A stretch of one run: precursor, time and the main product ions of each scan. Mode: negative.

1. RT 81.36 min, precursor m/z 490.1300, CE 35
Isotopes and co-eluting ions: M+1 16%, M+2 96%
452.2472;2.5%,454.1952;100.0%

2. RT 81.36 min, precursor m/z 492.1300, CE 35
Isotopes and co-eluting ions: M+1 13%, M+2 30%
454.2324;51.3%,455.3242;37.5%,456.2262;100.0%

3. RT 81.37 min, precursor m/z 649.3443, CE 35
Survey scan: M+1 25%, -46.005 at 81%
508.5903;3.2%,604.2227;100.0%,604.8582;2.5%,612.2659;4.2%,632.2584;5.9%

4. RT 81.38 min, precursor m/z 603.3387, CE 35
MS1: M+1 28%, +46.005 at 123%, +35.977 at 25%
178.9156;2.5%,279.2427;37.1%,280.2493;7.5%,321.1827;4.0%,323.0975;28.9%,324.1020;2.3%,341.1088;100.0%,342.2041;13.0%

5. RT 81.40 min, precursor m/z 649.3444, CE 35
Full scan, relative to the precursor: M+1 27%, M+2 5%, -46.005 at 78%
604.1954;100.0%

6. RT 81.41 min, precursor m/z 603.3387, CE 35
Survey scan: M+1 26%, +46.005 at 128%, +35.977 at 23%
179.0133;3.2%,279.2018;36.6%,280.3292;11.8%,321.2048;3.7%,323.1237;24.3%,324.1819;4.6%,341.1528;100.0%,342.1026;17.7%

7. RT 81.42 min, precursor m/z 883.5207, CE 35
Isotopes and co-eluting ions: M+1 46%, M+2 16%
255.0998;2.0%,327.0905;4.5%,329.3543;100.0%,330.3866;12.2%,391.0295;9.4%,465.3338;47.8%,466.4096;13.1%,553.3716;14.5%,554.2711;5.3%,571.3877;13.7%,572.5621;3.3%,627.3745;36.3%,628.3785;9.2%,703.6844;2.9%,721.5471;14.0%,722.6282;5.2%,779.8363;2.6%,822.4450;2.5%,832.5008;29.0%,833.3795;22.1%,834.6454;12.2%,865.4619;2.3%

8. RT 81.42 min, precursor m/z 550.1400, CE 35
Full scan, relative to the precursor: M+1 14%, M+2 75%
166.9592;3.9%,201.8457;15.5%,219.9224;69.5%,243.7221;3.8%,443.5212;2.9%,454.2206;100.0%,490.3324;4.6%,504.3081;4.8%,511.6983;3.4%,514.1967;53.8%,515.2839;2.1%,532.1478;9.6%

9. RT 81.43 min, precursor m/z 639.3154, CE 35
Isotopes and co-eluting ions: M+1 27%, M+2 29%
321.2573;3.2%,323.1787;6.4%,341.2180;55.2%,477.4127;12.3%,593.0521;5.5%,595.4905;2.7%,603.3102;100.0%,620.5469;3.4%

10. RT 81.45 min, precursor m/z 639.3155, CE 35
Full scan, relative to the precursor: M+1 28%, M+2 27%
279.2335;10.3%,323.2434;13.8%,341.2510;41.8%,351.2145;2.1%,440.8994;2.9%,477.2911;25.8%,593.4307;4.3%,603.2894;100.0%,621.3106;2.7%

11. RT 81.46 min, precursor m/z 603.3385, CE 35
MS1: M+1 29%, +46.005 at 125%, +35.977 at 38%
178.9311;3.4%,279.2509;38.1%,280.2597;11.7%,321.1873;5.7%,323.1442;26.4%,324.1478;4.1%,341.1376;100.0%,342.1961;19.1%

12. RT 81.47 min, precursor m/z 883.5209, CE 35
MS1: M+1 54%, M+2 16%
293.1853;3.7%,297.1203;5.8%,327.2713;6.5%,329.3239;100.0%,330.3659;18.1%,391.3948;10.4%,465.3333;26.6%,466.2543;19.0%,553.3887;11.7%,554.5151;4.9%,571.2715;18.0%,572.3826;7.9%,627.3402;24.4%,628.2120;10.0%,645.6470;3.4%,721.8197;6.5%,722.5689;9.0%,824.5444;4.6%,832.5709;61.9%,833.5923;17.4%,834.5083;22.1%,837.1801;5.9%

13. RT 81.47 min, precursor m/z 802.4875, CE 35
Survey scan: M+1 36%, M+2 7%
275.2992;3.2%,293.2363;88.3%,295.2166;10.3%,311.3334;10.7%,329.3033;100.0%,470.1125;2.6%,472.5723;4.0%,490.3013;12.4%,508.2246;12.2%,526.3881;27.8%,577.6247;2.3%,608.4174;2.9%,741.6671;2.8%,756.3105;4.8%,764.6010;6.5%,765.8369;3.1%,766.8135;7.3%,784.2995;6.7%

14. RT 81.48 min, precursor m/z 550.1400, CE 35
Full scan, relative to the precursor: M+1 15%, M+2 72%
201.8245;14.2%,219.8425;74.9%,369.2252;2.3%,454.2023;100.0%,507.9337;3.8%,512.3286;4.5%,513.5329;2.6%,514.1676;34.6%,531.3289;2.3%,535.4082;3.0%

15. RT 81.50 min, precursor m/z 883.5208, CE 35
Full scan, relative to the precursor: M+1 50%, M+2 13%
255.2155;7.2%,258.8845;2.3%,311.3795;3.3%,329.2869;100.0%,391.2156;4.6%,465.2829;37.1%,483.2792;2.2%,553.3399;16.3%,571.4058;26.8%,627.3510;52.1%,721.5119;12.2%,814.2748;2.8%,823.4433;2.1%,832.5530;63.8%,833.7061;55.1%,864.2492;3.2%,865.3488;4.0%

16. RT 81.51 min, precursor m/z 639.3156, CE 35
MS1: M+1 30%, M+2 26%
193.0781;2.1%,279.2705;13.3%,323.1645;17.1%,327.2939;2.2%,329.1220;3.0%,341.2159;44.5%,350.8723;2.1%,476.3764;2.9%,477.3693;14.2%,543.2714;2.1%,553.5161;2.6%,603.3599;100.0%,615.2855;3.1%,621.3727;7.1%

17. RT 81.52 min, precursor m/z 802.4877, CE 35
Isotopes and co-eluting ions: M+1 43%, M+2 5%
293.3189;100.0%,295.3094;6.9%,311.0423;7.0%,327.2399;7.0%,328.6901;6.3%,329.4106;98.4%,465.4667;2.4%,471.0350;2.3%,472.3069;4.1%,490.3916;13.9%,500.3901;2.7%,508.2803;8.0%,526.2755;17.6%,551.3336;2.1%,699.3907;2.2%,717.4100;3.2%,740.4700;4.4%,741.9268;2.6%,756.5422;3.0%,766.2044;3.0%,783.3756;5.1%,784.4201;6.4%

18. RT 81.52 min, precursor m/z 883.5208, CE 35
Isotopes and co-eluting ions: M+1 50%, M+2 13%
297.2136;3.9%,328.0746;6.8%,329.3741;100.0%,330.3689;33.3%,391.4654;15.8%,465.3175;44.8%,466.3094;7.9%,535.8532;3.6%,553.4090;18.9%,554.4485;8.2%,571.3820;14.9%,572.3661;5.7%,573.4045;5.2%,627.3846;52.6%,628.4135;21.7%,721.5803;14.1%,722.5188;9.9%,832.4759;49.5%,833.6435;37.0%,834.5593;23.1%,864.9465;3.0%,866.3817;4.7%

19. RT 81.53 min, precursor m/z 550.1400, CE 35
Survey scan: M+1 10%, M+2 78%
166.8856;2.3%,201.7801;14.6%,219.7917;70.8%,435.3402;4.4%,453.5306;8.7%,454.2131;100.0%,460.1292;3.1%,490.1694;5.5%,504.1246;3.1%,514.1802;30.2%,527.1018;2.7%,531.2939;6.1%,532.4566;3.7%,535.2350;3.1%

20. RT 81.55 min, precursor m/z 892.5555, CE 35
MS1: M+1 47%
761.5898;23.4%,832.5353;100.0%

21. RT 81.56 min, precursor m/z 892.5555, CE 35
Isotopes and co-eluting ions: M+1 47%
761.5438;14.5%,762.5797;20.6%,832.5227;40.7%,833.6271;100.0%

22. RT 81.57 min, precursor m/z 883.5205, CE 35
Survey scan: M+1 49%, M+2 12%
255.3023;6.5%,297.1689;3.3%,329.3452;100.0%,391.2370;5.9%,465.2713;24.2%,496.4448;2.4%,506.5079;2.1%,553.3057;12.4%,571.3525;21.9%,577.2903;2.3%,626.2746;3.9%,627.4323;27.6%,721.1114;2.8%,721.7535;8.6%,725.4711;3.0%,795.6212;8.6%,807.6655;3.8%,832.5557;55.0%,833.5607;44.5%,860.0239;3.9%,864.3546;2.1%,865.2441;4.8%

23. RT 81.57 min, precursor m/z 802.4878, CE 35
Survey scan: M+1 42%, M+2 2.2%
293.3495;100.0%,311.3217;8.9%,327.1313;2.1%,329.3550;76.6%,343.9410;2.8%,434.4648;2.9%,458.4453;2.1%,471.3859;3.1%,490.3384;5.5%,508.3938;6.6%,524.5491;3.5%,526.3777;11.7%,551.4842;3.2%,666.7646;3.9%,713.9694;4.1%,741.4105;5.4%,756.3300;11.2%,760.6099;2.3%,783.8632;2.2%

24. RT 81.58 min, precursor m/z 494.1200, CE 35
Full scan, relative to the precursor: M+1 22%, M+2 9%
456.3085;100.0%,457.3293;33.9%,458.2247;77.6%,476.4167;5.0%,477.2090;2.7%,479.2280;8.4%

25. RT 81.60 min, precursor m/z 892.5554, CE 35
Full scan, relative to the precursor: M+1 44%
761.4562;24.0%,832.5200;100.0%

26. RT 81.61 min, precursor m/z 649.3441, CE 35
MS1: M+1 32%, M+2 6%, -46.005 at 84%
341.2281;3.0%,603.2725;100.0%,605.5666;2.6%,611.8519;2.1%,612.9463;4.3%,631.2215;2.2%,640.4443;2.0%

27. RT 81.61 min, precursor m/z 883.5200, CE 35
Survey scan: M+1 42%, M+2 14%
255.3039;8.0%,291.1924;2.2%,329.3638;100.0%,391.3890;5.3%,465.3514;31.5%,497.3915;2.1%,553.4147;14.9%,571.3961;26.9%,573.6122;3.6%,627.4672;28.3%,645.5098;2.6%,709.5745;2.1%,721.5270;16.9%,803.5242;4.0%,819.0403;3.6%,820.0214;2.3%,832.5286;83.3%,833.5975;55.2%,837.0556;3.8%,839.5622;2.8%,860.2391;2.3%,865.7933;4.9%

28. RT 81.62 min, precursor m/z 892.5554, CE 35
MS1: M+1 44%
761.4804;27.3%,762.5115;30.4%,832.5494;83.6%,833.5809;100.0%,834.5917;2.2%

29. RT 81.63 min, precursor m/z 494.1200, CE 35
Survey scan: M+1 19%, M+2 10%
448.2664;2.3%,455.2693;25.9%,456.2855;100.0%,457.2432;36.9%,458.1991;56.9%,475.4681;3.2%,476.2098;2.2%,479.1293;2.7%

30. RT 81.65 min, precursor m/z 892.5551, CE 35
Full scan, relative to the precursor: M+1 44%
761.4744;24.3%,832.4955;100.0%

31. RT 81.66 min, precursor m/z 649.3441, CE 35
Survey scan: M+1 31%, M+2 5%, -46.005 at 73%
341.2429;6.5%,603.2814;100.0%

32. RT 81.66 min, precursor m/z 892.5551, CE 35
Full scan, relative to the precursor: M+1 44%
761.5124;12.6%,762.5865;16.7%,832.5477;50.8%,833.5512;100.0%,846.7083;3.0%

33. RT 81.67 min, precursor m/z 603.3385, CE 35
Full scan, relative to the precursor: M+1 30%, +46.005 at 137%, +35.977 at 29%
279.2853;42.1%,323.1790;28.1%,341.2016;100.0%,556.8338;6.3%,557.4536;4.9%,558.4017;2.9%,567.0825;4.0%,585.0952;7.4%,593.8718;2.2%

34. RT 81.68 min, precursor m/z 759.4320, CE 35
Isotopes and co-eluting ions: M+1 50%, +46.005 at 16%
283.1408;13.8%,371.1128;6.5%,417.2405;7.8%,502.4124;8.9%,551.5577;5.9%,563.3561;9.7%,581.6448;5.7%,583.5035;51.3%,633.5252;7.3%,636.4460;8.5%,641.6029;7.2%,659.5875;100.0%,667.3915;13.2%,679.5186;7.0%,688.6677;5.7%,712.5797;31.3%,713.5226;17.4%,715.2209;7.5%,727.2668;8.4%,732.5157;7.6%,740.9682;61.7%,741.9849;29.8%

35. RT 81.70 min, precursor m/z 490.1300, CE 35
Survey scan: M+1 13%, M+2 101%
452.2530;2.3%,454.1909;100.0%

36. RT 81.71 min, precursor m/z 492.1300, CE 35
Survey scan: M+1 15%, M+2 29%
454.2259;43.9%,455.2361;24.5%,456.2223;100.0%

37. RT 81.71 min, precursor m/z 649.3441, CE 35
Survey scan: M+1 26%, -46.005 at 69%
341.3704;5.7%,603.2859;100.0%,612.7720;4.4%

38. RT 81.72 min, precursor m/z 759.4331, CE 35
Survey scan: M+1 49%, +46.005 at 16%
457.4480;14.0%,542.2083;9.3%,563.6276;6.1%,577.8252;4.6%,583.4946;33.5%,610.8123;14.2%,617.0770;5.0%,633.5878;10.9%,654.3351;5.5%,659.5350;100.0%,678.2297;4.7%,679.5588;6.0%,683.4802;10.8%,697.4847;5.5%,712.4415;6.2%,713.5802;18.9%,715.1274;15.0%,717.6360;8.4%,723.5915;12.0%,739.1584;9.7%,740.6107;11.8%,741.6501;35.7%

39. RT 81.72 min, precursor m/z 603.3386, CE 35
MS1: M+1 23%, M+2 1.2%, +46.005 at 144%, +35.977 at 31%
279.3000;40.7%,323.1819;27.8%,341.2403;100.0%,518.1898;2.1%,550.3154;2.0%,557.1942;10.5%,559.0336;2.8%,559.6926;4.0%,567.1756;4.1%,585.0145;10.2%,595.0863;2.6%

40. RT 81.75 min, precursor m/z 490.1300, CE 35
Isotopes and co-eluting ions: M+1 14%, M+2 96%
454.1998;100.0%

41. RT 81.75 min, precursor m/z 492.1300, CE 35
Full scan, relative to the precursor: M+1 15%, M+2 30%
454.2242;43.9%,455.3973;28.4%,456.2723;100.0%

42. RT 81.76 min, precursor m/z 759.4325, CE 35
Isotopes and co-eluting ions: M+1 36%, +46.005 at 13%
415.1703;3.7%,419.2733;4.1%,429.1208;4.4%,456.4006;7.2%,473.3767;5.0%,563.6070;11.0%,583.4933;48.4%,625.3723;6.3%,633.9335;3.9%,659.6760;100.0%,660.4398;4.9%,679.7497;7.5%,696.1745;5.2%,712.8127;20.1%,713.6230;7.6%,715.6865;9.9%,717.2775;13.0%,717.9610;6.5%,721.7935;5.8%,722.9615;10.0%,741.5982;39.1%,744.6785;10.9%

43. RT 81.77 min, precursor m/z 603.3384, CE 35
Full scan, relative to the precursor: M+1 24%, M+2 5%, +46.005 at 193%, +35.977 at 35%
279.2944;35.2%,321.0246;2.1%,323.0967;16.5%,341.1817;100.0%,388.7895;3.3%,511.3598;2.1%,543.1970;3.6%,544.8151;2.0%,555.7136;2.0%,557.1089;28.5%,566.5850;3.3%,585.1129;20.8%

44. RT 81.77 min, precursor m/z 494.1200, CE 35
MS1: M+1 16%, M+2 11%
455.2579;16.2%,456.2272;100.0%,457.2528;37.3%,458.2404;71.3%,475.6534;2.7%

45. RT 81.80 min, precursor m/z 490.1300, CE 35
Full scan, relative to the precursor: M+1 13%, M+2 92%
452.3466;2.4%,454.2381;100.0%

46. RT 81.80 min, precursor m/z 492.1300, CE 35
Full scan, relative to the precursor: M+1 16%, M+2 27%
454.2080;46.5%,455.2473;15.1%,456.2138;100.0%,457.1504;2.7%

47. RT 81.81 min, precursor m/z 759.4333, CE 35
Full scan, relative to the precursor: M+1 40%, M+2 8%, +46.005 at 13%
497.4580;9.7%,504.2838;7.3%,551.6369;7.4%,556.2437;7.5%,563.8275;21.2%,564.6151;7.0%,583.7757;28.1%,584.5529;36.5%,587.7799;14.3%,590.5506;8.2%,603.9979;7.3%,626.6999;6.9%,654.4521;13.7%,659.5436;50.8%,660.5639;100.0%,672.7062;10.7%,674.0159;10.2%,713.9734;11.5%,723.7032;5.4%,724.4854;7.4%,741.4105;8.0%,742.5441;27.8%

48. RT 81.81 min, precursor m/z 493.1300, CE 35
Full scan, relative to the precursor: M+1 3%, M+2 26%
449.2331;2.2%,454.2220;37.3%,455.2653;44.3%,456.2006;70.9%,457.2180;100.0%,458.2025;7.5%,475.2558;4.0%

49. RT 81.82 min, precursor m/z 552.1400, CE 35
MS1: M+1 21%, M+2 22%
201.8748;3.5%,203.9267;10.9%,219.9351;15.1%,221.1849;9.5%,221.8227;70.9%,454.2196;15.7%,455.2570;31.7%,456.2797;100.0%,491.1550;2.5%,509.2097;2.3%,514.1961;10.8%,515.3892;16.3%,516.2378;26.0%,533.1235;3.8%,534.2626;10.0%,537.4512;2.4%

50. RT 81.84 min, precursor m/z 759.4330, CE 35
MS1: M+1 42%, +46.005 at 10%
291.0101;5.5%,407.8205;4.7%,427.2187;4.6%,430.0911;9.2%,457.8425;8.1%,552.4352;10.9%,563.5268;6.6%,581.7323;8.7%,582.5244;8.7%,583.5687;47.2%,584.4503;11.4%,619.9444;6.9%,633.4859;9.9%,659.5898;100.0%,660.5710;79.5%,700.5439;11.3%,714.1143;20.3%,717.4337;15.5%,718.6457;9.3%,721.9349;5.2%,741.4555;12.1%,742.6210;15.1%

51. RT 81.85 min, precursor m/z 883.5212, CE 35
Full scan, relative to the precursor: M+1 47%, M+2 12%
255.3162;18.7%,327.3171;5.4%,329.2764;100.0%,330.3267;27.0%,391.1477;8.7%,465.2926;32.3%,466.2724;12.0%,497.5185;3.8%,553.3868;6.4%,571.4581;28.9%,572.5964;7.3%,573.5699;10.5%,574.5837;2.7%,627.3635;43.6%,628.5164;9.6%,640.4860;4.6%,721.4726;14.1%,725.4156;2.8%,832.6512;35.5%,833.6076;14.6%,834.4223;9.0%,842.0886;3.1%

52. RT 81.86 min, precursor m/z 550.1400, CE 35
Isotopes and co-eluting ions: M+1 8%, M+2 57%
177.9025;2.2%,219.8875;71.7%,229.0274;3.1%,335.8797;2.3%,454.2356;100.0%,482.1847;2.7%,504.3908;3.3%,509.0096;2.7%,512.0269;8.2%,513.7264;11.6%,514.3676;26.2%,532.4831;3.7%,535.5897;2.2%

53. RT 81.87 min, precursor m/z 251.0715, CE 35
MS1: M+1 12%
82.9781;2.4%,96.9942;4.9%,99.0381;12.3%,146.0808;2.4%,159.0073;2.5%,161.0311;5.9%,179.2245;3.3%,180.0850;6.8%,181.1458;16.7%,195.2166;7.7%,207.2412;34.0%,208.0604;12.3%,209.1601;26.3%,214.9176;100.0%,216.0513;11.6%,223.2234;45.2%,230.8582;2.2%,232.1792;4.7%,233.2254;21.5%

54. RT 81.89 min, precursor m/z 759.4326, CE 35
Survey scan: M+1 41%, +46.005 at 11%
391.1662;7.9%,437.7333;5.0%,551.6157;8.1%,563.4680;8.3%,583.4158;47.3%,584.4952;8.7%,593.6977;6.6%,609.4533;9.1%,623.5267;6.0%,633.4324;7.8%,634.4477;14.6%,641.6425;4.6%,653.3879;6.3%,654.3405;6.7%,657.4849;6.9%,659.4490;100.0%,660.5438;60.4%,663.1503;10.5%,683.4475;7.6%,717.5198;5.1%,741.5621;37.7%,742.4636;11.7%

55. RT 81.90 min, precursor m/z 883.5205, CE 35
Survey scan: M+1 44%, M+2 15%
255.2671;3.7%,329.3317;100.0%,330.4095;27.0%,391.3629;12.0%,392.3447;3.5%,465.2879;37.0%,466.4030;5.2%,553.4427;15.9%,554.4547;7.6%,571.3552;10.3%,572.4423;4.7%,573.6697;6.1%,589.3454;3.4%,627.3235;27.1%,628.4485;20.8%,645.3785;8.9%,721.7430;10.8%,722.5817;11.3%,784.5707;3.3%,832.6488;39.5%,833.6714;9.3%,834.6010;21.6%

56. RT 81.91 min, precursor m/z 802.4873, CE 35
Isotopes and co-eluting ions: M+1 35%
275.2916;7.1%,293.2858;100.0%,294.3651;8.6%,311.3258;96.3%,327.3082;7.9%,329.2637;52.4%,343.3401;12.3%,470.3763;9.9%,490.4094;29.0%,506.3369;10.4%,508.2277;60.5%,522.4484;5.7%,526.3289;8.6%,605.6235;6.6%,670.3943;11.8%,702.6086;7.4%,715.1780;8.0%,734.4579;6.5%,747.5201;5.5%,756.2673;17.7%,765.6650;6.5%,784.4425;14.6%

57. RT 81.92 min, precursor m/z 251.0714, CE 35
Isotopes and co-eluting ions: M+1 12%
94.9516;2.3%,97.0656;2.9%,109.1267;2.3%,110.0764;1.8%,135.1099;2.2%,146.9928;2.8%,151.0089;2.4%,160.8883;3.0%,165.1521;6.2%,175.1751;1.9%,183.1711;5.3%,184.8638;2.2%,195.0718;3.8%,197.0476;2.3%,208.8631;16.1%,212.9046;11.8%,214.9283;52.1%,221.9499;9.6%,223.1593;17.6%,223.7642;2.2%,235.1586;5.9%,251.0721;100.0%

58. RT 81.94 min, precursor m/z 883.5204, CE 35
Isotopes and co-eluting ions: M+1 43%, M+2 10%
329.3303;100.0%,391.2754;2.8%,465.3250;29.3%,553.5187;21.8%,554.2049;2.3%,569.7073;2.1%,571.4796;21.9%,573.0727;5.7%,627.4648;32.3%,645.5787;4.2%,721.4453;10.2%,725.8141;2.0%,784.0601;3.3%,811.7952;3.0%,832.5109;68.1%,833.5623;52.4%

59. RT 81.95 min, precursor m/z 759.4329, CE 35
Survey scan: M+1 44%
279.3257;6.5%,486.3797;4.1%,552.4780;4.1%,584.4977;39.8%,585.5782;10.1%,626.7403;5.4%,633.5613;3.8%,634.5467;10.2%,635.6607;4.4%,637.3328;4.8%,654.5090;6.3%,655.6603;6.4%,659.7443;12.5%,660.6017;100.0%,661.6281;33.1%,673.5331;5.8%,684.4438;5.7%,700.8461;5.3%,718.8494;12.2%,719.6243;6.2%,742.4034;14.1%,743.3088;24.2%

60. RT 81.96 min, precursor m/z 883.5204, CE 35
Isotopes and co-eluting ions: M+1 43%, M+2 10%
255.1246;11.7%,256.1996;3.1%,329.2855;100.0%,330.3898;18.6%,391.2537;6.7%,465.3263;31.8%,466.2255;11.1%,553.3049;13.8%,554.4442;3.5%,571.3859;22.1%,572.4437;10.1%,627.4172;26.0%,628.4836;14.6%,721.5146;13.2%,784.4717;3.9%,785.3121;2.7%,832.4701;58.3%,833.4386;24.1%,834.6582;15.1%,839.9763;3.2%,848.0593;7.4%,866.5548;3.1%

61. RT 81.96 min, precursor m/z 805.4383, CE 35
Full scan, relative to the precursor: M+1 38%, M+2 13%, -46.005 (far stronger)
277.2319;12.3%,279.2197;13.7%,280.3038;4.1%,294.3280;4.9%,295.2360;100.0%,296.1993;23.3%,311.1920;12.4%,329.2809;57.1%,330.2992;15.4%,345.3640;12.4%,451.5115;4.8%,465.4283;3.6%,475.2346;4.3%,508.3427;11.7%,526.2423;20.4%,655.7932;6.3%,717.8884;5.0%,731.3389;3.7%,740.3853;4.1%,744.5531;17.2%,758.2661;11.5%,759.1332;5.3%

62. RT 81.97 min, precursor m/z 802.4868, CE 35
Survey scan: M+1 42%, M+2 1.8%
275.2522;3.1%,295.1442;12.8%,311.3542;100.0%,327.3597;14.0%,471.1683;3.7%,472.2881;3.6%,490.3409;6.1%,492.0156;4.6%,508.4149;30.2%,526.3656;6.4%,531.1801;3.0%,552.3106;4.5%,666.7610;6.3%,738.2250;5.2%,741.5692;20.4%,744.9182;5.4%,756.3665;3.1%,758.6816;4.9%,764.6034;5.0%,765.8698;6.4%,783.4590;3.1%,784.5551;19.1%

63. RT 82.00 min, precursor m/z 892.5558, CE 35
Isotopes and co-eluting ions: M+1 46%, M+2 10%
761.0450;3.6%,761.6456;31.7%,831.8849;10.5%,832.5685;100.0%,846.6750;2.6%

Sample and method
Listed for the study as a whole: food metagenome, blank sample
Instrument: LTQ-FT (Thermo Fisher Scientific)
Sample: food: Tofu; organism: food metagenome
Project: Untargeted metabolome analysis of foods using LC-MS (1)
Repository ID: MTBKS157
